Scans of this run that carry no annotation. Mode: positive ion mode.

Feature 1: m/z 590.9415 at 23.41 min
84.9565 16
135.9964 7
136.0614 100
192.0514 65
250.0901 33
250.1167 8
405.8439 7
418.7552 22
446.8805 12
447.8837 7
463.1368 35
477.5486 10
480.9473 18
507.3253 37
513.6693 16
526.7783 12
529.6646 6
531.6522 7
541.0779 16
551.7255 6
558.3935 6
558.4817 17
558.9063 21
559.1623 35
560.9109 96
561.9120 40
561.9598 11
564.0349 13

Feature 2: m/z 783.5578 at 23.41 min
248.0757 14
248.0921 7
249.0738 77
249.1419 3
502.7017 35
589.9586 4
630.7360 38
634.1013 3
655.9184 32
679.1729 13
687.3171 5
691.1851 100
691.2585 12
714.0075 89
714.1033 5
714.1616 6
714.7256 8
719.4153 33
719.9658 26
752.4983 28
766.5952 9

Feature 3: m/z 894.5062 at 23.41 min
80.9483 96
136.0580 97
164.0773 31
164.1683 22
176.0554 52
242.3005 36
252.0016 11
273.8162 28
300.2627 12
366.8266 55
421.3849 38
437.2972 12
463.7551 33
555.5269 38
686.1292 11
715.6406 17
752.5728 61
775.6638 55
788.5387 31
798.6850 41
807.6465 10
808.0529 16
823.7864 100
831.4204 15
849.4444 37
861.4097 19
876.0872 48
877.5499 41

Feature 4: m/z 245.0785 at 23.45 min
61.9473 7
98.9520 33
118.9193 53
118.9739 4
128.9939 44
129.0401 3
134.9500 61
136.0600 100
136.1268 6
165.9050 68
165.9429 7
188.9036 70
194.1015 5
234.2194 23

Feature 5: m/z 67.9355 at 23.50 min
62.4141 100

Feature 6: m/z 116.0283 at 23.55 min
62.9859 19
70.0657 21
72.9863 62
74.9317 29
75.0014 100
75.0501 4
88.9812 83

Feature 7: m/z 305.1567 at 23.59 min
69.9722 3
163.0562 31
176.0561 44
176.0840 8
176.1104 4
176.9933 13
201.9044 14
204.8316 22
205.8407 37
222.8347 50
222.8891 5
228.7655 4
229.8735 19
237.0162 27
237.0479 4
241.8414 10
245.8910 31
247.8822 100
248.0353 8
249.2360 12
288.7648 8
289.8593 4
290.2918 2

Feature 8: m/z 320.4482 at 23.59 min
89.0588 80
89.0978 4
112.0829 13
119.0343 10
135.0546 39
135.0986 2
136.0620 100
136.1104 6
148.0606 73
148.1146 6
164.0565 42
166.8434 56
185.8964 20
185.9256 4
185.9573 2
189.0266 10
207.1047 3
219.0948 12
219.1239 3
225.7398 12
252.8410 16
254.1766 5
304.8831 18
304.9171 2

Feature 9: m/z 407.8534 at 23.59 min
108.0390 6
136.0596 91
138.9950 4
159.9643 100
164.0552 89
170.0416 11
192.0505 28
231.2052 78
231.2612 5
239.7725 6
256.1449 50
306.7487 19
312.8349 55
319.7025 5
324.7552 14
330.9662 27
332.7747 63
348.6599 6
368.3896 13
393.1650 59

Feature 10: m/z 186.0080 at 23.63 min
73.9440 8
74.9327 2
85.9453 19
86.0575 2
96.9606 100
97.0133 2
97.9632 15
99.9659 2
100.9588 6
101.9636 2
102.9475 7
103.9607 4
113.9634 5
114.9716 2
121.1351 1
124.9527 5
126.9734 10
170.8571 3
170.8702 2

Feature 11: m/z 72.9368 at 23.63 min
60.5111 100
60.5450 6
70.7646 5

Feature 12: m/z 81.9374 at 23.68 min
72.9354 15
81.9380 100

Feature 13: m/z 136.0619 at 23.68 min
60.9853 18
80.0500 75
80.0920 5
89.0423 3
92.9905 44
93.0256 3
96.9370 23
118.9189 61
119.0310 6
121.0368 32
121.1054 4
136.0587 100

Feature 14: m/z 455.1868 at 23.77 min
63.9009 3
83.0123 7
112.0470 17
172.8156 4
236.9206 46
262.1768 10
319.8514 77
319.9322 3
358.7652 46
358.8085 4
359.8111 35
359.8810 2
364.7901 25
383.7823 11
384.4086 4
386.8154 26
437.7815 41
455.1892 100

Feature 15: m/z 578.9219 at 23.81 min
121.8331 9
136.0610 100
136.0978 8
137.0645 59
137.1231 5
176.0539 63
209.9300 5
248.0767 72
248.1230 5
269.7337 28
312.8329 19
364.9572 17
410.4088 7
432.7201 33
457.0519 4
480.4163 23
480.9479 7
521.6789 17
525.1265 12
527.7367 10
530.3013 6
536.8811 7
539.3083 11
546.6530 15
549.7281 15
549.7709 3
560.9155 19
575.1407 9

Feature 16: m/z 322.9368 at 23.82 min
71.0108 33
135.0548 30
136.0600 100
138.9657 52
138.9885 12
139.0065 3
167.1912 5
175.1317 6
175.1866 12
175.9025 10
178.0717 37
201.8883 12
217.1057 31
229.7988 8
235.8285 17
238.8873 78
238.9534 2
247.8107 3
247.8353 56
247.8841 5
247.9979 13
271.7989 22
289.8370 28
298.3310 4

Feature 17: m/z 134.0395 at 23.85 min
60.9849 32
61.0757 8
64.9261 19
64.9739 6
64.9961 21
65.0472 5
75.0025 21
79.9415 100
79.9822 10
92.9029 87
92.9423 3
104.0082 43

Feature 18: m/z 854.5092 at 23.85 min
89.9045 5
136.0613 49
136.1106 5
180.0291 11
284.7877 11
371.4529 15
436.8491 7
540.1603 25
693.4663 57
770.9492 100
771.0928 5
778.3068 16
780.1660 6
792.9014 6
793.9561 19
812.5275 50
812.6038 4
838.7605 9

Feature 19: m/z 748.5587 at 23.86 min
217.1565 10
488.8857 4
523.7203 17
553.9504 20
586.9170 5
632.0881 25
651.6066 44
658.2888 37
671.6734 5
675.5540 100
675.6466 5
700.5978 34
703.6169 21
709.6163 30
709.6675 7
716.0598 5
717.7755 12
720.2835 18

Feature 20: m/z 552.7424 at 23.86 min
129.0765 18
136.0623 100
167.1640 14
248.0754 45
260.7432 27
260.7582 10
293.8354 13
295.8253 56
368.0328 31
449.2472 85
449.3344 7
460.8276 13
477.7040 12
479.7984 37
480.0081 20
480.2319 22
480.6580 49
493.7338 17
494.7011 15
495.6504 12
508.9101 26
518.2925 35
549.4304 4

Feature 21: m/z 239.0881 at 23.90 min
62.9295 38
84.0788 28
84.1066 6
84.9600 99
84.9900 7
85.0076 5
86.0961 50
118.9186 32
148.0614 36
149.9044 56
151.8651 100
151.9174 21
151.9329 8
152.0270 8
152.0491 14
153.9112 27
156.8668 52
172.8615 36
181.8916 24
182.8633 41
188.9036 89
188.9675 4
190.9310 51
193.8538 50
194.8913 15
196.2204 11
208.9120 27
221.9013 14

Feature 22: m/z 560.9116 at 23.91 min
81.0346 20
133.9289 57
133.9513 14
136.0605 36
196.9961 8
226.7964 12
248.0801 95
248.1582 4
302.2869 17
391.3146 4
394.6817 6
398.8363 51
398.8773 6
407.2207 21
446.1578 6
446.1983 6
446.8836 14
448.6565 10
498.2094 61
498.2690 6
500.1743 30
500.9947 100
501.1121 4
503.6604 16
506.0345 20
506.2057 32
517.7039 11
544.7236 34

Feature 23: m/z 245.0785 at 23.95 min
133.9302 65
133.9839 2
137.9616 45
138.0004 3
145.9114 57
145.9463 6
145.9673 2
157.1324 100
157.1878 18
179.8480 85
179.8980 6
182.9311 21
188.9072 10
204.0105 9
206.8464 9
212.8670 59
229.9762 3
245.0752 7

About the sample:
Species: Homo sapiens
Instrument: 6540 Q-TOF LC/MS
Time: 16 h
Material: MAIT cells (CD161+ TCR Va7.2+), intracellular extract
Treatment: anti-CD3/CD28 antibodies
Data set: Metabolomics Workbench ST001653 - GNPS Mucosal-Associated-Invariant-T (MAIT) cells stimulated with IL-12/IL-12, anti-CD3/CD28 or both for 16 hours
